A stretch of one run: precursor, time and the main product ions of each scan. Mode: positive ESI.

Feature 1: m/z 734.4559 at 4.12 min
215.126 = 100%
734.456 = 97%
216.130 = 19%
303.181 = 16%
259.151 = 13%
133.083 = 13%
717.440 = 9%
304.189 = 8%
718.437 = 8%
241.139 = 8%
347.197 = 7%
699.422 = 7%
521.190 = 6%
87.043 = 6%
429.311 = 6%
700.419 = 6%
717.401 = 5%
89.057 = 5%

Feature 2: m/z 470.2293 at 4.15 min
301.153 = 100%
302.150 = 20%
470.228 = 14%
468.326 = 9%
229.131 = 8%
349.152 = 8%
89.058 = 8%
273.154 = 8%
274.163 = 7%
247.160 = 7%
257.166 = 6%
409.176 = 6%
286.129 = 6%
225.114 = 6%
211.083 = 6%
153.126 = 6%
231.139 = 5%
277.122 = 5%

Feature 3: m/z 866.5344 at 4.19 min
866.535 = 100%
215.127 = 45%
216.133 = 17%
303.184 = 13%
89.056 = 11%
259.150 = 10%
133.080 = 9%
241.139 = 7%
173.083 = 6%
365.203 = 5%
863.314 = 5%
446.325 = 5%
604.384 = 5%
329.197 = 5%
495.381 = 5%
534.719 = 5%
602.334 = 5%
666.758 = 5%

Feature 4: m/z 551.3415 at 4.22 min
199.132 = 100%
549.341 = 56%
300.180 = 34%
299.174 = 33%
548.311 = 14%
301.185 = 10%
424.251 = 10%
225.136 = 10%
177.108 = 10%
133.083 = 10%
89.059 = 9%
551.349 = 8%
125.097 = 7%
548.392 = 5%
409.226 = 5%
531.391 = 5%
227.156 = 5%
375.238 = 4%

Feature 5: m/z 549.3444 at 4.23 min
549.350 = 100%
300.180 = 71%
199.131 = 69%
299.174 = 60%
547.358 = 47%
301.184 = 30%
424.257 = 15%
425.257 = 12%
271.141 = 11%
225.135 = 10%
240.161 = 10%
285.160 = 10%
547.268 = 9%
163.069 = 8%
426.283 = 8%
200.135 = 7%
546.339 = 7%
211.120 = 7%

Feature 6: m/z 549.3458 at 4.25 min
299.174 = 100%
300.181 = 98%
549.345 = 85%
199.131 = 56%
547.355 = 43%
425.263 = 26%
301.186 = 25%
424.253 = 22%
547.311 = 20%
227.149 = 12%
546.356 = 9%
239.157 = 9%
530.345 = 8%
81.070 = 8%
197.106 = 8%
210.115 = 7%
547.212 = 7%
426.270 = 7%

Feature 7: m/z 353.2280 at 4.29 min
353.228 = 100%
269.109 = 15%
293.141 = 14%
251.096 = 12%
316.088 = 12%
344.140 = 9%
79.055 = 9%
101.056 = 8%
135.115 = 8%
238.126 = 8%
95.083 = 7%
114.031 = 7%
197.053 = 7%
259.081 = 7%
274.149 = 7%
336.234 = 7%
109.098 = 7%
133.099 = 7%

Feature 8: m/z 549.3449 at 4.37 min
549.342 = 100%
300.181 = 83%
299.174 = 54%
301.182 = 21%
547.359 = 18%
425.267 = 15%
426.271 = 13%
225.136 = 9%
227.154 = 9%
424.250 = 9%
226.139 = 7%
164.067 = 5%
546.335 = 5%
547.275 = 4%
198.112 = 4%
240.166 = 4%
269.127 = 4%
239.152 = 4%

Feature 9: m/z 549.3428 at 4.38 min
549.342 = 100%
300.181 = 90%
299.175 = 79%
425.269 = 19%
547.357 = 13%
301.185 = 13%
225.133 = 9%
424.256 = 6%
180.097 = 6%
285.157 = 5%
426.265 = 5%
209.115 = 5%
546.360 = 4%
427.278 = 4%
302.190 = 4%
89.058 = 4%
547.243 = 4%

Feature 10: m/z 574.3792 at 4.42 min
143.105 = 100%
574.381 = 77%
557.354 = 34%
144.109 = 9%
89.058 = 9%
133.085 = 6%
558.360 = 6%

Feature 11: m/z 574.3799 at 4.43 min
143.105 = 100%
574.381 = 84%
557.354 = 32%
133.084 = 15%
558.361 = 14%
89.058 = 10%
144.109 = 8%
221.139 = 4%

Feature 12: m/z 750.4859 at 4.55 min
750.487 = 100%
143.105 = 78%
133.084 = 29%
177.112 = 14%
89.058 = 11%
747.285 = 11%
734.459 = 10%
733.473 = 9%
735.462 = 8%
747.433 = 7%
746.954 = 7%
519.201 = 6%
648.441 = 6%
748.251 = 6%
343.672 = 6%
171.060 = 6%
179.013 = 6%
438.208 = 6%

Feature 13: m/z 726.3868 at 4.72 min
726.385 = 100%
416.197 = 32%
601.296 = 24%
344.170 = 14%
476.220 = 13%
583.298 = 13%
343.169 = 13%
541.298 = 11%
602.313 = 10%
150.090 = 9%
309.121 = 8%
265.135 = 8%
249.102 = 7%
432.219 = 7%
667.379 = 7%
710.378 = 7%
291.112 = 7%
266.270 = 6%

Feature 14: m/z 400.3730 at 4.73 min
398.340 = 100%

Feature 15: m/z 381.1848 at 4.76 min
381.189 = 100%
321.166 = 23%
365.317 = 15%
261.141 = 11%
121.096 = 8%
379.287 = 8%
322.167 = 7%
379.236 = 7%
348.291 = 6%
379.173 = 6%
161.133 = 6%
349.289 = 5%
330.220 = 5%
214.054 = 4%
151.146 = 3%
319.141 = 3%
322.120 = 3%
363.301 = 3%

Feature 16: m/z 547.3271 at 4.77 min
547.329 = 100%
422.245 = 64%
255.148 = 38%
423.248 = 19%
545.330 = 9%
362.218 = 5%
420.236 = 5%
334.194 = 4%
243.144 = 3%
332.171 = 3%
211.119 = 3%
226.145 = 3%
347.195 = 3%

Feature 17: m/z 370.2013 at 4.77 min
370.206 = 100%
133.101 = 24%
132.010 = 22%
324.195 = 21%
192.032 = 19%
189.089 = 17%
161.130 = 17%
163.160 = 14%
85.066 = 13%
344.207 = 12%
310.180 = 11%
179.143 = 10%
291.180 = 10%
203.187 = 10%
359.212 = 10%
232.137 = 10%
275.111 = 10%
297.105 = 10%

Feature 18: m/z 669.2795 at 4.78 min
669.278 = 100%
429.195 = 25%
89.058 = 22%
667.383 = 18%
611.274 = 14%
549.228 = 11%
609.254 = 11%
163.108 = 10%
395.163 = 10%
467.164 = 10%
369.151 = 10%
427.165 = 9%
647.293 = 9%
211.127 = 9%
487.137 = 9%
653.367 = 9%
253.051 = 8%
287.153 = 8%

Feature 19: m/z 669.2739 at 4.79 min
669.276 = 100%
169.121 = 25%
133.084 = 25%
169.103 = 23%
611.263 = 21%
177.108 = 19%
375.221 = 19%
610.248 = 16%
666.347 = 14%
650.428 = 14%
181.105 = 14%
194.120 = 14%
529.267 = 13%
599.398 = 13%
229.152 = 12%
157.103 = 12%
269.219 = 11%
355.435 = 11%

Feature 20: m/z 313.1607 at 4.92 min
313.160 = 100%
251.160 = 11%
293.168 = 9%
153.055 = 8%
256.119 = 8%
209.114 = 7%
131.089 = 6%
255.126 = 6%
191.143 = 6%
149.131 = 6%
231.176 = 5%
295.228 = 5%
296.261 = 5%
191.106 = 5%
135.109 = 5%
229.191 = 5%
239.126 = 5%
113.853 = 5%

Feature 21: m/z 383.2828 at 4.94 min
171.136 = 100%
365.252 = 12%
172.140 = 11%

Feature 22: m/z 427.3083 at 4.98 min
171.136 = 100%
409.278 = 14%
172.140 = 12%
410.283 = 4%

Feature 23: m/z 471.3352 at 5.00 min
171.136 = 100%
453.305 = 16%
172.140 = 11%
454.308 = 5%

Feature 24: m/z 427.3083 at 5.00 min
171.136 = 100%
409.279 = 16%
172.139 = 11%
407.325 = 7%
410.282 = 5%

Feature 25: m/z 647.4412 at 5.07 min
171.136 = 100%
647.441 = 33%
629.411 = 21%
172.139 = 10%
630.415 = 7%
133.084 = 6%
89.058 = 5%

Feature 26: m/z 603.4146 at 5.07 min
171.136 = 100%
585.385 = 15%
603.415 = 15%
172.140 = 11%
133.084 = 7%
89.058 = 6%
586.386 = 4%

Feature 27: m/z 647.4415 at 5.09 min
171.136 = 100%
647.441 = 18%
629.413 = 12%
172.140 = 12%
89.058 = 7%
133.084 = 6%

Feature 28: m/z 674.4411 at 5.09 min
171.136 = 100%
133.084 = 11%
172.139 = 11%
89.058 = 7%
177.111 = 5%
674.442 = 5%

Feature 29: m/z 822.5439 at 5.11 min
171.136 = 100%
822.544 = 72%
133.084 = 13%
172.139 = 12%
89.058 = 8%
177.109 = 6%

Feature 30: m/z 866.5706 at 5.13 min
171.136 = 100%
866.570 = 66%
133.083 = 12%
172.138 = 12%
89.058 = 7%
177.109 = 4%

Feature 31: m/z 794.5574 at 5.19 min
411.250 = 100%
406.294 = 62%
371.257 = 59%
389.268 = 41%
325.251 = 22%
407.298 = 19%
372.260 = 14%
390.272 = 10%
353.246 = 10%
602.374 = 9%
412.252 = 9%
426.253 = 8%
602.873 = 6%
326.255 = 5%
426.754 = 4%

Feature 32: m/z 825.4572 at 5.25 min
437.191 = 100%
438.196 = 37%
389.262 = 12%
221.141 = 11%
433.331 = 10%
357.159 = 9%
439.195 = 7%
604.339 = 7%
231.184 = 7%
409.210 = 7%
822.460 = 7%
416.330 = 6%
729.239 = 6%
441.271 = 6%
367.169 = 6%
371.251 = 6%
509.236 = 6%
618.980 = 6%

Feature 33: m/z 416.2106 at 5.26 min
119.083 = 100%
135.078 = 15%
120.087 = 10%

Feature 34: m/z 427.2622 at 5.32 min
285.240 = 100%
286.244 = 19%
254.245 = 18%
408.251 = 16%
365.204 = 13%
427.267 = 11%
409.347 = 6%
216.057 = 6%
198.051 = 5%
287.245 = 4%

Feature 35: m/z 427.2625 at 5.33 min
285.241 = 100%
286.245 = 22%
408.250 = 17%
254.247 = 11%
216.060 = 9%
427.263 = 8%
365.208 = 8%
425.261 = 5%
409.344 = 4%
287.247 = 4%

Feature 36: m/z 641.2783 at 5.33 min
641.280 = 100%
639.303 = 60%
199.147 = 25%
579.282 = 20%
581.253 = 18%
200.150 = 12%
521.236 = 10%
157.102 = 10%
459.239 = 10%
143.083 = 8%
259.165 = 7%
582.261 = 7%
401.221 = 5%
155.008 = 5%
133.085 = 5%
128.038 = 5%
161.125 = 5%
323.253 = 5%

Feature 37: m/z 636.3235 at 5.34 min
199.147 = 100%
559.273 = 61%
557.294 = 30%
259.169 = 28%
257.189 = 27%
157.096 = 25%
579.269 = 25%
319.194 = 25%
497.273 = 20%
145.102 = 19%
129.067 = 17%
558.299 = 17%
581.253 = 17%
260.171 = 13%
634.342 = 13%
131.083 = 12%
171.116 = 12%
119.083 = 12%

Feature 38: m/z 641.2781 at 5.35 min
639.298 = 100%
641.280 = 82%
579.273 = 34%
199.146 = 26%
581.248 = 18%
521.230 = 17%
200.154 = 12%
185.147 = 11%
581.293 = 11%
580.286 = 9%
259.165 = 8%
133.089 = 7%
638.461 = 7%
399.210 = 6%
401.193 = 6%
321.244 = 6%
473.359 = 6%
324.259 = 5%

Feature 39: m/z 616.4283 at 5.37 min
185.151 = 100%
540.008 = 99%
616.428 = 62%
246.918 = 60%
245.936 = 59%
331.949 = 54%
267.937 = 53%
269.937 = 49%
289.941 = 49%
227.923 = 44%
393.968 = 42%
287.949 = 40%
247.928 = 40%
599.407 = 40%
199.144 = 36%
411.979 = 33%
557.297 = 32%
455.988 = 30%

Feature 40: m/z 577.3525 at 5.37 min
577.355 = 100%
519.240 = 18%
575.385 = 17%
133.087 = 13%
159.115 = 13%
294.234 = 13%
501.294 = 13%
199.120 = 12%
574.379 = 12%
189.160 = 11%
499.289 = 11%
521.271 = 11%
574.297 = 11%
205.138 = 11%
373.281 = 11%
497.285 = 11%
185.058 = 10%
263.058 = 10%

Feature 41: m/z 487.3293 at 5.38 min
487.329 = 100%
175.146 = 41%
413.256 = 23%
121.101 = 19%
133.102 = 16%
147.113 = 16%
225.163 = 15%
233.187 = 14%
353.239 = 14%
367.214 = 14%
419.178 = 13%
145.095 = 12%
233.146 = 12%
485.286 = 12%
401.165 = 12%
201.167 = 11%
247.165 = 11%
179.101 = 11%

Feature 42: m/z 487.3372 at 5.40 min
413.255 = 100%
175.146 = 72%
187.148 = 61%
131.081 = 57%
93.068 = 52%
353.232 = 52%
135.117 = 47%
485.317 = 47%
293.211 = 39%
159.116 = 37%
107.087 = 36%
215.180 = 36%
145.100 = 36%
233.152 = 34%
147.113 = 33%
237.156 = 33%
81.069 = 32%
307.186 = 31%

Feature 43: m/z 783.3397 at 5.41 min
783.346 = 100%
357.277 = 45%
723.306 = 42%
323.255 = 24%
780.490 = 23%
89.056 = 23%
223.145 = 19%
663.307 = 16%
779.515 = 15%
375.291 = 13%
780.390 = 13%
779.389 = 12%
781.775 = 12%
325.293 = 11%
321.254 = 11%
724.322 = 11%
533.299 = 11%
664.976 = 11%

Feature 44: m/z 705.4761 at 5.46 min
357.277 = 100%
358.280 = 27%
373.274 = 25%
355.262 = 16%
339.266 = 10%
356.265 = 9%
375.287 = 8%
337.253 = 7%
374.277 = 5%
215.177 = 5%
247.168 = 5%
261.184 = 4%
225.162 = 4%

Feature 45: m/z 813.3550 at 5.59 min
813.357 = 100%
753.338 = 28%
811.369 = 27%
311.202 = 16%
693.313 = 12%
513.246 = 8%
440.271 = 8%
754.348 = 7%
251.179 = 6%
631.319 = 6%
808.830 = 6%
199.126 = 6%
451.264 = 6%
133.083 = 6%
299.263 = 6%
131.078 = 6%
654.656 = 6%
165.066 = 5%

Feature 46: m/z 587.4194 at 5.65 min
199.167 = 100%
569.389 = 13%
200.171 = 12%
587.420 = 11%
89.058 = 6%
133.084 = 5%
570.392 = 4%

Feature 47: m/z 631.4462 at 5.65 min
199.167 = 100%
631.446 = 18%
613.416 = 13%
200.170 = 12%
133.084 = 6%
89.058 = 5%
614.420 = 4%

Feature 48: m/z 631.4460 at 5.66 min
199.167 = 100%
631.447 = 14%
200.171 = 13%
613.416 = 11%
89.058 = 6%
133.084 = 5%

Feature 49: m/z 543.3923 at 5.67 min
199.168 = 100%
525.363 = 19%
200.171 = 12%
543.393 = 9%
526.367 = 6%
133.085 = 4%
89.058 = 4%

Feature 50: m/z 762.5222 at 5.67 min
199.167 = 100%
762.523 = 96%
200.172 = 13%
745.496 = 9%
133.083 = 9%
89.058 = 7%

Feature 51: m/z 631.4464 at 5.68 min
199.167 = 100%
631.447 = 16%
200.171 = 13%
613.416 = 12%
89.058 = 5%
133.084 = 5%

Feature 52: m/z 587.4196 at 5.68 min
199.167 = 100%
569.390 = 16%
587.419 = 14%
200.171 = 13%
570.394 = 6%
89.058 = 6%
133.084 = 5%

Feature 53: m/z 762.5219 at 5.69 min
199.168 = 100%
762.525 = 54%
200.171 = 12%
89.058 = 8%
745.499 = 8%
133.083 = 6%

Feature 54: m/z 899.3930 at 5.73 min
899.390 = 100%
897.414 = 39%
839.364 = 25%
133.083 = 18%
169.098 = 10%
597.314 = 9%
719.316 = 8%
539.256 = 8%
818.395 = 8%
167.079 = 8%
895.428 = 8%
277.196 = 7%
820.607 = 7%
897.552 = 7%
896.550 = 7%
840.371 = 6%
211.144 = 6%
821.601 = 6%

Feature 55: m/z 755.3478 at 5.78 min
753.365 = 100%
755.343 = 94%
695.332 = 32%
693.347 = 27%
143.079 = 11%
635.308 = 11%
131.083 = 11%
633.323 = 11%
694.351 = 10%
574.310 = 10%
254.193 = 10%
455.233 = 9%
696.317 = 8%
636.312 = 8%
575.290 = 8%
752.400 = 8%
239.148 = 7%
155.095 = 7%

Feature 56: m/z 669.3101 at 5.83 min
669.315 = 100%
667.333 = 79%
227.176 = 25%
609.298 = 23%
666.451 = 22%
607.313 = 20%
608.311 = 20%
549.266 = 18%
610.293 = 18%
281.244 = 15%
119.085 = 13%
487.262 = 13%
665.445 = 12%
369.201 = 10%
427.244 = 8%
210.116 = 8%
547.315 = 8%
348.213 = 7%

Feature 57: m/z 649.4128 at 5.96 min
649.416 = 100%
646.425 = 11%
647.417 = 8%
133.088 = 4%
144.082 = 4%
463.255 = 4%
165.038 = 3%
145.098 = 3%
171.135 = 3%
319.871 = 2%
155.095 = 2%
155.014 = 2%
218.127 = 2%
301.272 = 2%
199.044 = 2%
227.174 = 2%
472.028 = 2%
162.136 = 2%

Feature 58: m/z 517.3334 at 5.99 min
517.332 = 100%
515.350 = 19%
203.179 = 12%
468.297 = 12%
133.096 = 9%
441.281 = 9%
121.100 = 9%
443.265 = 8%
147.118 = 8%
243.212 = 8%
498.324 = 8%
119.083 = 8%
514.322 = 6%
503.289 = 6%
210.118 = 6%
454.172 = 5%
115.057 = 5%
165.084 = 5%

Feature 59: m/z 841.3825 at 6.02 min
841.384 = 100%
781.365 = 30%
839.407 = 29%
279.211 = 9%
782.375 = 9%
721.339 = 8%
339.235 = 6%
779.381 = 6%
541.269 = 6%
159.114 = 6%
280.212 = 5%
661.324 = 5%
171.112 = 5%
539.299 = 4%
340.228 = 4%
722.354 = 4%
373.272 = 4%
400.250 = 4%

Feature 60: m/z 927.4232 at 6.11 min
927.423 = 100%
925.446 = 30%
867.407 = 21%
925.560 = 16%
305.224 = 11%
924.084 = 10%
923.469 = 9%
687.331 = 8%
145.098 = 8%
868.392 = 7%
807.387 = 7%
425.270 = 6%
923.567 = 6%
173.076 = 5%
195.115 = 5%
747.347 = 5%
865.425 = 5%
924.430 = 5%

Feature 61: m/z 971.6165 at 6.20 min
971.616 = 100%
227.200 = 11%
967.664 = 7%
228.202 = 4%
968.663 = 3%
133.084 = 3%
969.585 = 2%
970.090 = 2%
771.434 = 1%
177.108 = 1%
229.206 = 1%
969.454 = 1%
89.058 = 1%
793.974 = 1%
968.453 = 1%

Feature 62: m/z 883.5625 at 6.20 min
883.563 = 100%
879.612 = 7%
227.198 = 6%
880.613 = 4%
881.531 = 3%
228.203 = 3%
882.033 = 3%
89.058 = 1%
881.612 = 1%
880.059 = 1%
133.084 = 1%
229.205 = 1%
881.419 = 1%
683.386 = 1%
862.580 = 1%

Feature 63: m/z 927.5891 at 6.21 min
927.589 = 100%
227.199 = 12%
923.637 = 8%
228.202 = 5%
924.640 = 4%
133.084 = 1%
926.055 = 1%
925.556 = 1%
89.058 = 1%
229.204 = 1%
177.111 = 1%
925.631 = 1%
727.416 = 1%

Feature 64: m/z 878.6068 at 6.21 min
227.199 = 100%
878.608 = 51%
228.202 = 15%
133.084 = 10%
89.058 = 7%

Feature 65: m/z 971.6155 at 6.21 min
971.615 = 100%
227.198 = 16%
967.665 = 7%
228.201 = 5%
968.660 = 4%
133.085 = 2%
89.059 = 1%
771.434 = 1%
950.625 = 1%
969.682 = 1%
177.110 = 1%
970.089 = 1%
229.202 = 1%
968.488 = 1%

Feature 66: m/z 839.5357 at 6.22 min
839.536 = 100%
227.199 = 6%
835.584 = 5%
228.202 = 3%
836.585 = 3%
838.005 = 1%
639.357 = 1%
837.505 = 1%
133.084 = 1%
89.059 = 1%
837.588 = 1%

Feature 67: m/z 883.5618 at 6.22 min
883.563 = 100%
227.199 = 10%
228.202 = 5%
879.611 = 4%
880.616 = 2%
133.083 = 1%
89.058 = 1%
683.380 = 1%
229.202 = 1%
882.037 = 1%
881.532 = 1%
881.606 = 1%

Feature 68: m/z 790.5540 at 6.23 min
227.199 = 100%
790.554 = 54%
228.202 = 14%
133.084 = 8%
89.058 = 6%
773.528 = 4%

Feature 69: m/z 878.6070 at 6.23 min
227.199 = 100%
878.606 = 53%
228.202 = 15%
133.084 = 10%
89.058 = 7%
177.111 = 4%

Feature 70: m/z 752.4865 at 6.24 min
752.486 = 100%
551.304 = 3%
227.198 = 2%
228.203 = 2%
133.084 = 1%
749.451 = 1%

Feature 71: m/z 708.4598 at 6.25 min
708.460 = 100%
507.277 = 3%
133.084 = 1%

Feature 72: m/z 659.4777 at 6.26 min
227.199 = 100%
659.478 = 18%
228.202 = 15%
641.447 = 12%
133.084 = 7%
89.058 = 6%

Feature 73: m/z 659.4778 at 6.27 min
227.199 = 100%
659.478 = 24%
641.447 = 15%
228.202 = 14%
133.084 = 7%
642.450 = 5%
89.058 = 5%
177.110 = 4%

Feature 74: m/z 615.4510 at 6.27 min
227.199 = 100%
615.451 = 15%
228.202 = 15%
597.422 = 14%
133.084 = 5%
89.058 = 4%
598.425 = 4%

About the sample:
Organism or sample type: Homo sapiens
Acquired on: maXis impact HD
Preparation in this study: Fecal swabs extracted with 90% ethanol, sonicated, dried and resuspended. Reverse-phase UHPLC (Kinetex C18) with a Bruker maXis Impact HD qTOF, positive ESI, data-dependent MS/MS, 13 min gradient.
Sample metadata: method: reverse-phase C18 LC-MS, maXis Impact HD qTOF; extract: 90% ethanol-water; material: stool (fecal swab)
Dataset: American Gut Phase 1 - Metabolomics
Keywords: human, stool, fecal, metabolome
